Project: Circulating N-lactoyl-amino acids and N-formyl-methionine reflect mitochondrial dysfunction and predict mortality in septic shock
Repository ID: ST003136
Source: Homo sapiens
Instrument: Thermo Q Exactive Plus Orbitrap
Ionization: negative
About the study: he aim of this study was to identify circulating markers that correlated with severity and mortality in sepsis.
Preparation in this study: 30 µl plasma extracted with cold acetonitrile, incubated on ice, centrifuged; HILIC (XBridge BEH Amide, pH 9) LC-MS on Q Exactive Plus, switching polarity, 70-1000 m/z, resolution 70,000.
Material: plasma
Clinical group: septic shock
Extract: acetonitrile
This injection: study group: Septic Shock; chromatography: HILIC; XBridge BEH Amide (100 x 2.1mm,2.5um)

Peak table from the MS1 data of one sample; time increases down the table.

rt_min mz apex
5.32 224.980 1.5e5
5.32 277.074 1.3e5
5.32 601.195 1.2e5
5.32 87.020 1.2e5
5.32 365.048 1.1e5
5.32 262.039 1.1e5
5.32 312.059 1.0e5
5.32 283.264 8.6e4
5.32 231.087 8.4e4
5.32 145.051 8.1e4
5.34 303.058 9.5e5
5.34 329.099 9.2e5
5.34 322.083 7.7e5
5.34 279.053 7.2e5
5.34 189.003 4.2e5
5.34 147.030 3.2e5
5.34 328.103 2.7e5
5.34 397.150 2.4e5
5.34 278.057 1.9e5
5.34 359.048 1.3e5
5.34 124.002 1.2e5
5.34 135.045 8.7e4
5.34 98.949 8.6e4
5.34 173.082 7.2e4
5.34 155.035 6.9e4
5.36 337.095 8.9e5
5.36 88.041 7.5e5
5.36 293.069 5.7e5
5.36 160.062 4.9e5
5.36 271.094 4.0e5
5.36 148.053 3.6e5
5.36 242.052 3.2e5
5.36 157.062 2.5e5
5.36 275.054 1.8e5
5.36 116.972 1.3e5
5.36 321.114 1.2e5
5.36 215.092 1.2e5
5.36 251.077 8.6e4
5.36 138.020 8.0e4
5.36 123.009 7.6e4
5.36 127.002 7.3e4
5.36 157.087 6.3e4
5.38 253.057 3.3e5
5.38 185.082 1.1e5
5.38 199.084 9.7e4
5.40 236.861 3.0e5
5.40 95.986 7.3e4
5.42 269.088 1.2e6
5.42 85.005 5.7e5
5.42 252.893 3.2e5
5.42 288.193 3.0e5
5.42 350.870 1.9e5
5.42 247.023 9.9e4
5.42 160.949 9.9e4
5.42 215.104 8.8e4
5.42 296.883 8.2e4
5.42 92.026 7.7e4
5.42 307.115 7.0e4
5.42 106.041 6.0e4
5.44 118.041 1.2e6
5.44 156.925 7.0e5
5.44 200.033 5.8e5
5.44 127.051 5.4e5
5.44 136.052 2.4e5
5.44 241.093 1.4e5
5.44 244.113 1.3e5
5.44 392.937 7.2e4
5.44 205.052 7.1e4
5.46 101.061 8.3e5
5.46 91.050 7.2e5
5.46 337.054 6.3e5
5.46 132.946 3.7e5
5.46 238.093 3.6e5
5.46 238.994 3.5e5
5.46 277.033 2.7e5
5.46 343.074 2.4e5
5.46 190.011 2.2e5
5.46 212.033 2.1e5
5.46 225.028 2.0e5
5.46 217.012 1.6e5
5.46 168.991 1.5e5
5.46 289.033 1.2e5
5.46 233.007 1.1e5
5.46 435.031 1.1e5
5.46 214.049 6.7e4
5.46 283.053 6.5e4
5.46 265.075 6.0e4
5.48 392.880 9.4e5
5.48 212.957 8.4e5
5.48 686.811 8.1e5
5.48 588.834 6.2e5
5.48 336.971 4.9e5
5.48 452.902 4.9e5
5.48 744.853 4.8e5
5.48 490.857 4.7e5
5.48 205.990 4.7e5
5.48 356.941 4.4e5
5.48 688.811 4.2e5
5.48 434.948 3.9e5
5.48 784.788 3.7e5
5.48 550.878 3.3e5
5.48 338.929 3.2e5
5.48 394.878 2.8e5
5.48 354.925 2.7e5
5.48 256.947 2.7e5
5.48 454.919 2.6e5
5.48 143.970 2.3e5
5.48 786.788 2.0e5
5.48 746.852 1.9e5
5.48 552.896 1.7e5
5.48 492.855 1.7e5
5.48 882.765 1.6e5
5.48 454.900 1.4e5
5.48 606.863 1.4e5
5.48 214.956 1.3e5
5.48 134.944 1.2e5
5.48 337.928 1.2e5
5.48 382.956 1.2e5
5.48 650.852 9.7e4
5.48 644.800 9.2e4
5.50 108.013 5.7e5
5.50 335.930 5.7e5
5.50 187.109 4.4e5
5.50 604.865 3.1e5
5.50 648.852 2.8e5
5.50 433.907 2.5e5
5.50 237.953 2.0e5
5.50 436.906 1.9e5
5.50 211.083 1.8e5
5.50 290.088 1.6e5
5.50 285.086 1.5e5
5.50 240.952 1.4e5
5.50 582.935 1.4e5
5.50 552.876 1.4e5
5.50 519.883 1.3e5
5.50 884.762 1.1e5
5.50 129.092 6.6e4
5.50 546.823 5.9e4
5.52 482.959 1.2e6
5.52 287.005 1.2e6
5.52 577.925 1.1e6
5.52 339.961 1.0e6
5.52 508.975 9.6e5
5.52 437.938 7.2e5
5.52 580.936 5.1e5
5.52 342.971 4.6e5
5.52 173.054 4.3e5
5.52 97.977 3.9e5
5.52 675.902 3.9e5
5.52 484.956 3.8e5
5.52 535.915 3.7e5
5.52 606.952 3.4e5
5.52 241.984 2.8e5
5.52 715.838 2.3e5
5.52 421.907 2.1e5
5.52 439.936 1.9e5
5.52 187.015 1.9e5
5.52 813.815 1.4e5
5.52 326.940 1.3e5
5.52 537.913 1.3e5
5.52 617.860 1.3e5
5.52 608.951 1.1e5
5.52 579.904 1.1e5
5.52 344.969 9.2e4
5.52 139.000 6.8e4
5.54 414.008 1.3e6
5.54 170.043 9.7e5
5.54 313.021 8.6e5
5.54 487.997 8.3e5
5.54 316.031 8.2e5
5.54 169.002 8.1e5
5.54 257.055 8.0e5
5.54 511.985 6.3e5
5.54 219.038 5.5e5
5.54 172.002 5.3e5
5.54 187.997 4.7e5
5.54 89.038 4.4e5
5.54 223.062 4.4e5
5.54 144.007 4.2e5
5.54 443.035 4.1e5
5.54 199.070 3.8e5
5.54 260.065 3.8e5
5.54 585.974 3.8e5
5.54 440.025 3.6e5
5.54 491.007 3.4e5
5.54 412.996 3.2e5
5.54 202.080 3.1e5
5.54 172.012 3.0e5
5.54 323.930 3.0e5
5.54 191.007 2.7e5
5.54 116.035 2.7e5
5.54 416.006 2.6e5
5.54 417.019 2.6e5
5.54 398.949 2.3e5
5.54 289.003 2.3e5
5.54 175.012 2.2e5
5.54 683.951 2.1e5
5.54 460.950 2.0e5
5.54 162.023 2.0e5
5.54 219.051 2.0e5
5.54 270.120 1.9e5
5.54 92.048 1.9e5
5.54 147.017 1.9e5
5.54 216.041 1.9e5
5.54 656.924 1.8e5
5.54 341.959 1.8e5
5.54 752.901 1.7e5
5.54 538.925 1.3e5
5.54 119.046 1.2e5
5.54 161.973 8.7e4
5.54 259.053 7.9e4
5.54 171.006 7.7e4
5.56 556.947 1.1e6
5.56 453.020 5.8e5
5.56 654.925 4.5e5
5.56 355.043 4.4e5
5.56 116.017 3.7e5
5.56 358.053 3.3e5
5.56 128.035 2.8e5
5.56 550.998 2.4e5
5.56 456.030 2.4e5
5.56 496.926 2.1e5
5.56 170.033 2.0e5
5.56 93.055 1.9e5
5.56 365.135 1.4e5
5.56 157.123 1.4e5
5.56 481.928 1.4e5
5.56 159.998 1.3e5
5.56 364.956 9.3e4
5.56 273.130 8.2e4
5.56 96.021 8.2e4
5.56 424.917 7.9e4
5.56 244.994 7.7e4
5.58 423.994 1.3e6
5.58 168.018 1.1e6
5.58 91.059 1.0e6
5.58 231.058 7.3e5
5.58 265.995 6.5e5
5.58 133.081 6.5e5
5.58 282.011 5.7e5
5.58 521.970 5.6e5
5.58 363.972 4.7e5
5.58 168.078 4.7e5
5.58 211.024 3.7e5
5.58 425.992 3.0e5
5.58 159.077 3.0e5
5.58 230.019 2.9e5
5.58 88.067 2.8e5
5.58 461.950 2.8e5
5.58 319.967 2.6e5
5.58 619.947 1.9e5
5.58 212.065 1.8e5
5.58 186.099 8.6e4
5.60 112.052 9.9e5
5.60 299.101 3.8e5
5.60 258.050 3.5e5
5.60 214.024 1.9e5
5.60 266.055 1.8e5
5.60 210.029 1.6e5
5.60 160.968 1.6e5
5.60 365.971 1.0e5
5.62 310.126 8.8e5
5.62 271.114 7.6e5
5.62 274.124 6.6e5
5.62 157.055 6.4e5
5.62 115.051 4.6e5
5.62 179.038 4.2e5
5.62 296.901 3.2e5
5.62 316.146 2.7e5
5.62 277.134 2.7e5
5.62 311.099 2.5e5
5.62 205.083 2.2e5
5.62 384.038 2.1e5
5.62 139.994 1.5e5
5.62 196.926 1.4e5
5.62 115.076 1.4e5
5.62 244.113 9.7e4
5.62 145.062 8.7e4
5.62 159.973 7.9e4
5.62 151.061 7.5e4
5.62 97.965 6.7e4
5.62 159.030 6.6e4
5.62 102.064 6.6e4
5.64 287.077 1.2e6
5.64 173.093 9.5e5
5.64 119.017 7.6e5
5.64 155.046 7.1e5
5.64 286.060 6.7e5
5.64 269.088 6.3e5
5.64 129.019 3.6e5
5.64 247.053 3.3e5
5.64 252.893 3.1e5
5.64 253.590 2.8e5
5.64 202.012 2.6e5
5.64 314.005 2.4e5
5.64 292.081 2.1e5
5.64 411.982 2.0e5
5.64 199.013 1.8e5
5.64 160.949 1.5e5
5.64 350.870 1.5e5
5.64 325.951 1.2e5
5.64 181.061 1.1e5
5.64 590.133 1.0e5
5.64 156.976 8.7e4
5.64 113.036 7.8e4
5.66 300.130 1.1e6
5.66 199.001 6.4e5
5.66 318.096 4.8e5
5.66 552.177 4.2e5
5.66 327.153 3.2e5
5.66 197.033 3.1e5
5.66 256.086 2.8e5
5.66 303.131 2.7e5
5.66 227.974 2.1e5
5.66 430.157 2.0e5
5.66 91.030 2.0e5
5.66 351.961 1.9e5
5.66 411.130 1.7e5
5.66 93.010 1.4e5
5.66 219.003 1.2e5
5.66 394.955 1.1e5
5.66 296.882 1.1e5
5.66 109.041 8.7e4
5.66 254.891 7.4e4
5.68 152.120 1.3e6
5.68 156.007 8.0e5
5.68 218.007 7.5e5
5.68 174.017 6.2e5
5.68 253.984 4.4e5
5.68 120.055 4.2e5
5.68 203.104 2.9e5
5.68 182.970 2.8e5
5.68 279.156 2.6e5
5.68 116.960 2.5e5
5.68 105.019 2.2e5
5.68 159.066 2.1e5
5.68 204.034 1.9e5
5.68 212.160 1.9e5
5.68 95.986 1.2e5
5.70 190.018 9.8e5
5.70 117.019 4.8e5
5.70 175.025 1.9e5
5.70 126.031 8.9e4
5.72 182.032 1.0e6
5.72 196.983 6.1e5
5.72 191.020 4.6e5
5.72 94.981 3.9e5
5.72 175.061 3.7e5
5.72 254.053 3.0e5
5.73 209.054 1.3e6
5.73 238.994 1.3e6
5.73 173.053 1.1e6
5.73 360.990 8.6e5
5.73 119.035 8.3e5
5.73 212.065 6.3e5
5.73 278.986 5.9e5
5.73 183.039 4.7e5
5.73 179.038 3.8e5
5.73 230.065 3.5e5
5.73 114.018 3.1e5
5.73 212.000 1.8e5
5.75 240.038 1.3e6
5.75 364.060 1.2e6
5.75 446.063 7.7e5
5.75 196.020 5.3e5
5.75 442.993 5.3e5
5.75 672.971 4.8e5
5.75 590.968 4.5e5
5.75 508.965 3.7e5
5.75 360.027 3.1e5
5.75 139.013 2.4e5
5.75 276.035 1.4e5
5.75 116.024 1.2e5
5.77 486.047 1.1e6
5.77 648.047 9.7e5
5.77 568.050 8.6e5
5.77 731.013 5.8e5
5.77 650.054 5.3e5
5.77 730.049 5.1e5
5.77 334.050 5.0e5
5.77 416.053 3.6e5
5.77 672.008 3.0e5
5.77 118.970 2.7e5
5.77 590.005 2.6e5
5.77 524.033 2.6e5
5.77 498.056 2.0e5
5.77 75.028 1.9e5
5.77 664.984 1.8e5
5.77 146.025 1.8e5
5.79 537.017 4.9e5
5.79 308.099 4.6e5
5.79 106.986 3.2e5
5.79 253.031 2.2e5
5.79 897.508 2.1e5
5.79 183.014 1.6e5
5.79 354.016 1.2e5
5.81 225.024 1.3e6
5.81 879.044 1.2e6
5.81 381.039 1.1e6
5.81 605.067 9.9e5
